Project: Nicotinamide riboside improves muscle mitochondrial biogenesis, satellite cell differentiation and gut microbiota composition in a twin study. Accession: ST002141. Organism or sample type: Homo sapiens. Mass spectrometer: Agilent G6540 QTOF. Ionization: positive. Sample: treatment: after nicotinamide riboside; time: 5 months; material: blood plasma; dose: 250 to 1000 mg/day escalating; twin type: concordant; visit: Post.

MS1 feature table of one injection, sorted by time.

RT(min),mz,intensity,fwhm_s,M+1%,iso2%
1.46,1277.791,4.0e2,4,-,-
1.47,1044.583,1.3e3,5,74,-
1.47,1029.627,1.2e3,3,105,-
1.47,1484.990,9.5e2,3,66,-
1.47,770.462,9.0e2,4,103,-
1.47,322.285,8.2e2,15,-,-
1.47,318.227,7.7e2,2,-,-
1.47,599.441,7.1e2,4,-,-
1.47,459.247,4.6e2,9,-,-
1.48,595.257,1.7e3,5,42,-
1.48,379.194,1.6e3,4,-,-
1.48,357.212,1.1e3,3,-,-
1.48,506.323,8.8e2,5,-,-
1.48,200.140,8.0e2,4,-,-
1.48,186.124,7.9e2,10,-,-
1.48,104.106,7.3e2,9,-,-
1.48,1253.900,6.9e2,6,80,57
1.48,540.304,6.5e2,9,-,-
1.49,506.360,2.0e3,4,-,-
1.49,208.134,1.4e3,4,-,-
1.49,1011.639,1.3e3,4,61,-
1.49,532.282,8.2e2,5,-,-
1.49,385.276,8.2e2,6,-,-
1.49,527.374,4.8e2,5,-,-
1.49,768.587,4.4e2,8,-,-
1.49,224.174,3.7e2,4,-,-
1.50,975.646,1.8e3,3,53,-
1.50,520.280,7.7e2,4,-,-
1.50,158.104,7.6e2,3,-,-
1.50,780.552,7.1e2,16,-,-
1.50,476.314,6.6e2,5,-,-
1.50,220.132,6.4e2,4,-,-
1.52,504.307,1.2e3,4,-,-
1.52,640.317,1.2e3,4,-,-
1.52,384.773,8.4e2,5,-,-
1.52,999.652,7.1e2,4,-,-
1.52,481.346,6.9e2,4,-,-
1.52,1124.505,4.7e2,4,-,-
1.52,148.112,4.4e2,7,-,-
1.53,480.309,1.6e3,4,35,-
1.53,806.570,1.1e3,10,-,-
1.53,504.341,1.1e3,6,47,-
1.53,574.316,8.4e2,7,-,-
1.53,631.177,6.0e2,5,-,-
1.53,243.134,5.3e2,7,-,-
1.53,1206.430,5.0e2,2,-,-
1.53,632.180,4.3e2,4,-,-
1.53,1126.513,3.8e2,3,-,-
1.54,286.104,1.6e3,4,-,-
1.54,181.084,1.4e3,3,-,-
1.54,154.061,1.1e3,3,-,-
1.54,257.224,4.6e2,7,-,-
1.54,584.263,4.3e2,11,-,-
1.54,309.295,4.0e2,6,-,-
1.55,159.028,1.4e3,3,-,-
1.55,72.081,1.3e3,2,-,-
1.55,363.310,8.2e2,10,-,-
1.55,325.246,6.5e2,4,-,-
1.55,711.099,6.2e2,3,-,-
1.55,111.055,5.5e2,9,-,-
1.55,272.232,4.3e2,4,-,-
1.55,466.332,4.1e2,5,-,-
1.55,630.182,3.7e2,4,-,-
1.56,377.327,9.4e2,7,-,-
1.56,352.264,7.8e2,2,-,-
1.56,222.112,4.1e2,3,-,-
1.56,289.293,3.7e2,13,-,-
1.57,469.395,1.1e3,8,-,-
1.57,506.266,9.5e2,5,-,-
1.57,985.622,5.6e2,3,-,-
1.57,213.197,4.7e2,13,-,-
1.57,242.222,4.7e2,12,-,-
1.57,157.169,4.4e2,12,-,-
1.58,935.611,1.5e3,3,55,-
1.58,239.149,8.8e2,8,-,-
1.58,283.129,7.9e2,4,-,-
1.58,312.157,6.6e2,18,-,-
1.58,378.327,5.7e2,10,-,-
1.58,372.271,4.5e2,13,-,-
1.58,567.225,4.3e2,2,-,-
1.58,603.145,4.3e2,2,-,-
1.58,251.185,4.0e2,6,-,-
1.58,213.147,3.8e2,3,-,-
1.58,193.146,3.7e2,6,-,-
1.59,299.141,6.3e2,6,-,-
1.59,171.148,5.3e2,17,-,-
1.59,702.549,4.7e2,12,-,-
1.59,136.050,4.3e2,6,-,-
1.59,283.175,3.7e2,5,-,-
1.60,195.185,4.6e2,6,-,-
1.60,595.255,3.9e2,4,-,-
1.61,243.136,7.1e2,5,-,-
1.61,227.130,5.7e2,7,-,-
1.61,251.155,4.0e2,4,-,-
1.61,557.194,3.8e2,4,-,-
1.62,466.292,1.6e3,6,-,-
1.62,337.143,1.1e3,21,-,-
1.62,230.984,3.9e2,5,-,-
1.63,257.149,1.5e3,4,-,-
1.63,540.367,9.0e2,4,30,-
